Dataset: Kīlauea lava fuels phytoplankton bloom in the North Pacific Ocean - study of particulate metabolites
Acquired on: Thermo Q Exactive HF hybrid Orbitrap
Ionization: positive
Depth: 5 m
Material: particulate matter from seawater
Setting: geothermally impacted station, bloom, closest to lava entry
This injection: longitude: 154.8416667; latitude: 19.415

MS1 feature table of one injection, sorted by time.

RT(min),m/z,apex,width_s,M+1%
2.15,404.2492,7.9e4,6,-
2.15,189.0597,4.3e4,14,-
2.16,139.9822,8.3e4,198,-
2.16,111.5221,4.7e4,3,-
2.16,363.1625,4.4e4,3,-
2.16,245.1861,4.2e4,3,-
2.16,200.9911,5.2e4,5,-
2.16,214.9002,4.6e4,8,-
2.17,358.2072,2.6e5,3,14
2.18,111.0206,5.1e5,38,-
2.18,263.9261,4.5e4,137,-
2.20,141.9835,8.0e4,3,-
2.20,227.1754,8.2e4,4,-
2.22,284.1493,1.1e5,4,-
2.23,176.9720,5.1e5,179,-
2.24,124.0414,3.2e5,5,-
2.24,94.5471,9.0e4,3,-
2.24,265.1547,4.8e4,4,-
2.25,158.1176,6.9e4,7,-
2.27,141.9835,8.2e4,5,-
2.28,99.0141,9.6e4,3,-
2.28,372.1867,5.0e4,4,-
2.30,128.1072,8.0e4,5,-
2.31,174.1125,1.4e5,4,-
2.31,141.9834,8.2e4,3,-
2.31,156.1020,9.3e4,3,-
2.31,219.1704,6.1e4,3,-
2.31,214.9003,4.8e4,4,-
2.31,213.2833,4.7e4,7,-
2.34,115.9644,2.2e5,159,-
2.34,245.1861,1.7e5,4,-
2.34,129.9792,1.3e5,192,-
2.34,116.9722,7.6e4,129,-
2.34,111.5221,4.8e4,4,-
2.34,161.9696,4.1e4,88,-
2.35,111.9687,1.7e5,171,-
2.35,174.0696,9.7e4,3,-
2.36,121.0953,1.1e5,4,-
2.36,141.9835,9.3e4,5,-
2.36,378.2149,5.7e4,3,-
2.36,134.0935,2.6e5,3,12
2.36,102.0135,1.8e5,224,-
2.36,146.0918,8.6e4,4,-
2.36,248.0507,7.9e4,176,-
2.36,171.1016,6.9e4,16,-
2.36,133.0857,6.8e4,3,-
2.36,324.5299,5.5e4,8,-
2.36,155.9747,4.0e4,116,-
2.37,164.1263,6.9e5,3,-
2.37,141.9587,4.8e5,163,-
2.37,147.6416,7.8e4,3,-
2.37,118.0734,7.4e4,3,-
2.37,120.0890,7.2e4,4,-
2.37,148.5722,7.2e4,3,-
2.37,181.1274,6.0e4,4,-
2.37,211.1329,4.4e4,5,-
2.37,146.0934,2.1e5,4,-
2.37,180.9899,1.1e5,348,-
2.37,200.9913,5.5e4,10,-
2.37,117.0671,4.0e4,2,-
2.38,222.5974,8.0e4,5,-
2.38,151.0915,1.1e5,4,-
2.39,197.0970,1.0e5,4,-
2.39,157.0860,7.2e4,13,-
2.40,131.9744,9.1e5,179,-
2.40,160.1333,1.4e5,3,-
2.40,216.0954,1.4e5,12,-
2.40,142.1228,8.7e4,4,-
2.41,112.9671,7.5e4,142,-
2.41,200.9913,5.0e4,32,-
2.41,111.5222,4.6e4,5,-
2.41,250.6815,4.1e4,2,-
2.42,214.9002,4.6e4,3,-
2.43,126.9556,4.1e4,163,-
2.43,295.1654,4.0e4,4,-
2.43,99.0142,9.0e4,8,-
2.43,141.9835,7.1e4,2,-
2.46,99.0140,7.9e4,2,-
2.46,125.9644,4.7e4,49,-
2.46,190.0724,1.2e5,4,-
2.46,265.1548,5.9e4,4,-
2.47,216.0944,1.3e5,41,-
2.48,99.0142,9.2e4,5,-
2.49,124.0414,2.6e5,11,-
2.49,111.5221,4.9e4,7,-
2.49,217.1073,4.7e4,5,-
2.50,214.9004,4.1e4,10,-
2.53,97.5149,8.6e4,120,-
2.53,94.5460,1.2e5,12,-
2.53,141.9835,7.9e4,5,-
2.55,171.1016,5.9e4,6,-
2.56,185.1173,4.1e4,17,-
2.57,111.5222,5.2e4,4,-
2.58,99.0141,1.0e5,5,-
2.58,141.9835,7.4e4,3,-
2.59,245.1861,1.1e5,4,-
2.59,259.1654,6.6e4,4,-
2.60,295.1654,5.4e4,4,-
2.61,139.9880,2.8e5,197,-
2.61,117.9598,9.2e4,132,-
2.62,141.9836,1.0e5,3,-
2.62,157.0860,7.6e4,12,-
2.62,171.1016,5.8e4,67,-
2.62,156.9907,2.5e5,160,-
2.62,186.9810,7.5e4,141,-
2.62,94.5472,6.7e4,8,-
2.62,167.0555,5.2e4,4,-
2.63,522.7760,1.0e5,4,57
2.65,206.0673,8.1e4,4,-
2.65,324.1918,4.3e4,4,-
2.66,158.0029,8.8e5,116,-
2.67,184.9857,1.7e5,158,-
2.67,245.0956,4.9e4,160,-
2.68,141.9836,8.3e4,5,-
2.68,133.9748,6.4e4,136,-
2.68,99.5127,2.4e5,51,-
2.68,99.0141,1.0e5,4,-
2.69,111.5222,5.6e4,10,-
2.70,126.9722,1.3e5,175,-
2.72,111.0206,5.2e5,24,-
2.75,259.1653,4.4e4,4,-
2.76,162.0074,1.3e5,177,-
2.77,157.0860,7.7e4,6,-
2.78,99.0141,8.0e4,2,-
2.78,393.2097,2.2e5,5,16
2.79,371.2278,3.2e5,5,16
2.79,416.2857,1.7e5,4,26
2.80,99.0141,8.3e4,2,-
2.81,213.2833,7.1e4,9,-
2.81,214.9004,6.2e4,10,-
2.81,181.9883,5.4e4,112,-
2.82,214.0637,6.7e4,10,-
2.82,94.5472,6.2e4,15,-
2.82,222.5973,5.3e4,30,-
2.83,148.5225,6.0e4,62,-
2.83,214.1151,5.8e4,17,-
2.83,222.5983,5.0e4,3,-
2.83,173.9597,4.5e4,50,-
2.83,216.0963,1.8e5,35,10
2.83,111.5221,4.4e4,3,-
2.84,150.0142,3.3e5,200,-
2.85,214.1097,9.4e4,3,-
2.85,141.9836,7.3e4,8,-
2.85,97.0081,6.0e4,136,-
2.85,295.1654,4.7e4,4,-
2.87,111.5219,4.7e4,1,-
2.88,157.0859,6.1e4,2,-
2.90,402.2337,1.8e5,4,16
2.90,141.9835,7.5e4,8,-
2.90,222.5988,4.3e4,2,-
2.91,99.0141,9.2e4,5,-
2.91,111.5218,5.4e4,2,-
2.91,146.0934,1.2e5,4,-
2.92,148.0185,4.6e5,263,-
2.92,177.1325,7.9e4,4,-
2.92,114.9645,6.6e4,166,-
2.93,111.0206,4.7e5,31,-
2.94,157.0860,9.0e4,11,-
2.95,99.0140,8.8e4,2,-
2.97,122.0195,3.3e5,171,-
2.97,99.0141,9.9e4,2,-
2.98,97.0653,1.1e5,82,-
2.98,185.1149,5.2e4,5,-
2.98,226.1074,4.8e4,4,-
2.98,163.1329,1.4e5,8,-
3.00,190.0322,2.5e5,4,9
3.00,207.0587,1.0e5,4,-
3.00,252.1166,7.4e4,4,-
3.00,214.0639,5.1e4,9,-
3.01,111.5221,4.7e4,3,-
3.02,99.0141,8.4e4,4,-
3.03,416.2128,4.9e4,5,-
3.06,198.1033,8.3e4,4,-
3.06,141.9835,6.8e4,14,-
3.07,219.0788,1.5e5,4,-
3.07,185.1172,4.6e4,13,-
3.07,151.0915,6.7e5,4,11
3.07,197.0970,6.7e5,4,10
3.07,179.0864,6.2e4,4,-
3.08,241.1485,7.9e4,4,-
3.08,213.2834,4.8e4,4,-
3.08,218.0726,3.1e5,4,16
3.08,178.0801,1.3e5,4,-
3.08,99.0141,8.3e4,3,-
3.08,275.0642,7.4e4,3,-
3.08,158.5490,6.3e4,3,-
3.08,195.0845,6.1e4,4,-
3.08,214.9003,4.5e4,4,-
3.10,149.0790,7.9e4,4,-
3.10,100.0333,4.5e4,23,-
3.11,214.0640,4.8e4,1,-
3.14,214.1150,4.5e4,5,-
3.18,439.1016,2.2e5,4,18
3.19,228.0689,4.6e5,261,-
3.19,157.0859,6.7e4,2,-
3.21,228.1052,6.7e4,53,-
3.22,213.2833,6.0e4,8,-
3.22,214.9001,6.0e4,3,-
3.22,298.0421,4.8e4,17,-
3.22,259.1476,4.7e5,108,15
3.22,176.5538,3.7e5,73,-
3.22,339.0688,2.7e5,89,15
3.22,278.0272,2.3e5,205,-
3.22,159.0304,1.3e5,63,-
3.22,215.0868,1.3e5,102,-
3.22,99.0141,8.7e4,3,-
3.22,255.0111,7.5e4,22,-
3.22,184.5399,7.3e4,10,-
3.22,189.0597,5.1e4,8,-
3.23,188.5634,1.4e5,12,-
3.23,148.1121,4.9e4,106,-
3.24,354.0333,7.4e4,19,-
3.24,222.5976,5.2e4,24,-
3.24,231.1163,6.7e5,111,13
3.24,141.9835,7.4e4,39,-
3.24,142.9964,6.1e4,42,-
3.24,235.1693,5.3e4,69,-
3.25,215.0896,3.0e5,92,-
3.25,160.0229,9.3e4,27,-
3.25,111.5222,4.5e4,7,-
3.26,316.0528,5.7e4,21,-
3.26,99.5316,4.1e5,205,-
3.26,142.0039,8.9e4,156,-
3.29,157.0860,7.1e4,7,-
3.30,123.0441,7.0e4,5,-
3.31,99.0141,7.2e4,6,-
3.32,273.1269,5.9e4,129,-
3.32,179.0638,4.1e4,72,-
3.34,157.0860,6.2e4,4,-
3.34,111.5219,4.3e4,6,-
3.34,172.9960,4.3e4,8,-
3.37,124.0697,4.1e4,3,-
3.38,151.0754,5.5e4,15,-
3.39,197.0809,4.2e4,6,-
3.39,358.2086,4.4e4,4,-
3.40,99.0141,7.5e4,5,-
3.40,179.0703,4.5e4,6,-
3.41,157.0859,6.1e4,3,-
3.41,185.1172,4.0e4,3,-
3.43,158.0029,9.0e5,33,-
3.43,116.0022,3.6e5,328,-
3.44,216.0955,1.3e5,12,-
3.44,433.0297,1.1e5,39,-
3.44,214.9004,4.5e4,17,-
3.45,158.0029,8.6e5,2,-
3.46,157.0860,6.2e4,5,-
3.46,111.5221,4.9e4,4,-
3.47,170.0271,9.0e4,197,-
3.48,324.1919,4.3e4,4,-
3.49,158.0029,8.5e5,2,-
3.50,111.0206,4.6e5,15,-
3.50,173.9584,4.3e4,5,-
3.52,99.0142,8.3e4,14,-
3.54,418.5528,4.5e4,7,-
3.55,158.0029,9.0e5,13,-
3.55,111.5221,4.0e4,3,-
3.57,163.0390,1.1e5,5,-
3.57,157.0859,6.6e4,1,-
3.57,111.5220,4.3e4,1,-
3.58,273.1673,6.7e4,8,-
3.58,251.1854,6.5e4,8,-
3.58,255.9442,8.0e4,168,-
3.61,157.0860,7.4e4,3,-
3.61,254.0701,5.2e4,4,-
3.61,148.0520,4.4e4,4,-
3.63,415.2540,2.5e5,4,18
3.63,437.2361,1.4e5,4,25
3.64,460.3120,1.5e5,4,21
3.65,492.3018,4.0e4,6,-
3.66,111.5221,4.4e4,6,-
3.68,456.2820,7.7e4,3,-
3.69,188.5635,1.3e5,28,-
3.70,196.5498,4.4e4,43,-
3.71,120.0238,8.3e5,6,-
3.72,446.2600,1.7e5,3,22
3.74,216.0964,1.2e5,25,-
3.74,155.0703,6.9e4,6,-
3.74,239.0891,1.9e5,4,12
3.74,173.0809,1.6e5,4,-
3.74,262.1650,1.4e5,4,-
3.75,217.1071,6.8e5,4,11
3.75,176.0135,2.8e5,341,-
3.75,234.1337,1.6e5,3,-
3.77,111.0206,5.0e5,5,-
3.77,157.0860,5.8e4,6,-
3.77,172.9963,4.1e4,23,-
3.77,279.1704,5.2e4,3,-
3.78,260.1858,7.5e4,4,-
3.79,526.8093,5.1e4,3,-
3.79,111.5218,4.3e4,2,-
3.80,120.0238,8.0e5,5,-
3.81,253.6580,8.7e4,3,-
3.82,460.2392,6.1e4,2,-
3.82,111.5219,4.2e4,3,-
3.85,158.0029,8.8e5,6,-
3.85,120.0239,7.6e5,13,-
3.85,111.5220,4.1e4,8,-
3.88,151.0915,5.8e4,3,-
3.89,236.1129,1.3e5,3,-
3.89,183.0782,1.7e5,4,-
3.89,159.0652,6.1e4,4,-
3.89,231.1229,4.3e4,3,-
3.89,241.0683,4.0e4,3,-
3.90,149.0234,4.9e5,49,-
3.90,111.0206,4.5e5,4,-
3.90,98.9847,8.7e4,5,-
3.90,99.0142,6.2e4,11,-
3.90,172.1332,4.1e5,8,-
3.90,730.2433,5.4e4,3,54
3.91,109.1016,2.2e5,10,-
3.92,300.1443,1.7e5,4,17
3.92,272.1130,6.9e4,4,-
3.92,119.0858,4.5e4,18,-
3.92,277.0684,2.0e5,4,15
3.92,217.1911,7.9e4,8,-
3.92,365.6252,5.4e4,2,-
3.93,233.1861,4.9e5,3,11
3.93,210.1101,2.7e5,3,-
3.93,125.0963,1.6e5,4,-
3.93,153.0911,1.6e5,4,-
3.93,135.0806,7.2e4,5,-
3.93,142.1227,5.3e5,3,7
3.93,124.1123,2.4e5,3,9
3.93,107.0859,1.1e5,4,-
3.93,171.1016,5.1e4,34,-
3.93,573.2655,4.3e4,2,-
3.93,152.0165,4.1e4,5,-
3.94,146.0601,1.2e5,3,-
3.94,152.1071,5.0e4,4,-
3.94,111.0206,4.9e5,3,-
3.94,157.0860,5.5e4,7,-
3.96,227.1481,3.4e5,4,15
3.97,111.0206,4.7e5,1,-
3.98,148.1059,1.1e5,5,-
3.98,216.0962,1.1e5,5,-
3.99,111.0206,4.8e5,3,-
3.99,130.1592,5.8e4,7,-
4.00,188.5635,1.6e5,13,-
4.00,157.0860,5.6e4,3,-
4.01,156.9907,1.9e5,9,-
4.02,216.0958,1.1e5,11,-
4.02,159.0063,5.1e4,174,-
4.03,358.2702,8.8e4,3,-
4.04,111.0206,4.6e5,2,-
4.05,188.5635,1.7e5,3,-
4.06,212.1184,1.9e5,4,15
4.07,279.1705,7.6e4,4,-
4.07,111.5221,4.4e4,6,-
4.08,156.9907,2.0e5,7,-
4.08,94.5460,1.2e5,10,-
4.08,99.0142,6.4e4,11,-
4.09,111.0206,4.6e5,2,-
4.09,174.1489,7.6e4,3,-
4.09,188.5634,1.4e5,1,-
4.12,260.1283,6.8e4,3,-
4.12,649.8335,7.4e4,3,67
4.13,111.0206,4.6e5,3,-
4.14,120.0238,6.3e5,6,-
4.14,459.2804,2.2e5,3,22
4.14,182.0670,1.1e5,3,-
4.14,199.0936,4.6e4,3,-
4.15,504.3384,1.3e5,3,21
4.15,366.6332,4.8e4,6,50
4.15,130.5334,4.1e4,26,-
4.15,111.5220,4.0e4,3,-
4.16,188.5635,1.6e5,5,-
4.16,481.2624,1.1e5,3,-
4.18,120.0239,6.1e5,4,-
4.18,732.2591,6.3e4,5,-
4.19,145.9792,2.4e5,1,-
4.19,174.9946,1.5e5,412,-
4.19,233.9667,5.7e4,204,-
4.20,371.2655,1.9e5,3,22
4.20,144.9673,1.7e5,2,-
4.20,165.0704,4.6e4,7,-
4.20,393.2473,4.0e4,2,-
4.20,130.0081,5.6e5,197,-
4.20,156.9907,2.2e5,3,-
4.20,91.0281,1.1e5,28,-
4.20,169.9977,8.3e4,63,-
4.20,320.7234,5.8e4,2,-
4.20,288.9390,4.8e4,33,-
4.21,158.9861,1.1e5,511,-
4.21,104.9593,1.0e5,3,-
4.21,145.0000,9.4e4,4,-
4.21,268.8815,4.3e4,9,-
4.21,172.9963,4.2e4,19,-
4.21,144.9678,2.2e5,2,-
4.21,490.2862,2.1e5,3,28
4.21,336.6769,2.0e5,3,28
4.21,235.9131,7.5e4,3,-
4.22,111.0206,5.4e5,5,-
4.22,144.8904,1.5e5,3,-
4.22,160.9961,9.1e4,3,-
4.22,145.1112,7.5e4,3,-
4.22,111.5380,5.4e4,4,-
4.22,144.8540,5.3e4,2,-
4.22,113.5177,4.7e4,3,-
4.22,174.0336,4.2e4,44,-
4.22,169.0171,4.2e4,22,-
